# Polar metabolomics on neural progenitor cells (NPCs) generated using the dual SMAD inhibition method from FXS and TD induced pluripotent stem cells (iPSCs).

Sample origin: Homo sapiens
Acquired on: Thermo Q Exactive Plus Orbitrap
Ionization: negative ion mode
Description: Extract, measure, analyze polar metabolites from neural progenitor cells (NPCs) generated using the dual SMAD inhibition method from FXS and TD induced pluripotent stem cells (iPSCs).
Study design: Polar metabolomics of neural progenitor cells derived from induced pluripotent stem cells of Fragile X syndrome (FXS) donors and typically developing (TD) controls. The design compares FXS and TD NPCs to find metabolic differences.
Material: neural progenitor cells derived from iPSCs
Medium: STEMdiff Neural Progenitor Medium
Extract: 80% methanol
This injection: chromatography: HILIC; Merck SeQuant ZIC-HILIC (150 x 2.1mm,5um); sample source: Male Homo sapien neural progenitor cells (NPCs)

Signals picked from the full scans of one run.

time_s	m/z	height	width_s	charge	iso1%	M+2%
516	285.082	2.2e5	7	-	-	-
516	156.065	2.2e5	10	-	-	-
516	103.039	1.8e5	8	-	-	-
516	259.095	1.8e5	10	-	-	-
516	249.054	1.4e5	9	-	-	-
516	244.120	1.3e5	4	-	-	-
516	248.078	1.3e5	4	-	-	-
516	250.093	1.3e5	7	-	-	-
516	327.997	1.3e5	6	-	-	-
517	543.115	2.4e5	7	-	-	-
517	331.055	1.3e5	8	-	-	-
518	168.027	1.1e6	13	-	-	-
518	147.042	1.0e6	10	-	-	-
518	115.014	4.4e5	10	-	-	-
518	104.024	4.4e5	11	-	-	-
518	138.030	4.3e5	4	-	-	-
518	117.019	4.0e5	7	-	-	-
518	468.129	3.7e5	13	-	-	-
518	174.009	3.2e5	10	-	-	-
518	383.084	2.8e5	7	-	-	-
518	72.008	2.6e5	10	-	-	-
518	110.984	2.5e5	11	-	-	-
518	145.190	2.4e5	6	-	-	-
518	172.051	2.2e5	10	-	-	-
518	124.047	2.2e5	96	-	-	-
518	146.906	2.0e5	8	-	-	-
518	335.075	1.3e5	9	-	-	-
518	489.143	2.5e5	8	-	-	-
519	87.044	8.5e5	10	-	-	-
519	343.076	4.1e5	10	1	27	-
519	205.159	3.3e5	95	-	-	-
519	143.070	2.6e5	10	-	-	-
519	96.992	2.3e5	10	-	-	-
519	97.106	2.0e5	10	-	-	-
519	249.150	1.8e5	20	-	-	-
519	629.232	2.3e5	7	1	20	-
521	397.115	5.4e5	10	1	9	-
521	80.964	5.3e5	6	-	-	-
522	159.029	9.8e5	13	-	-	-
522	299.113	4.3e5	8	-	-	-
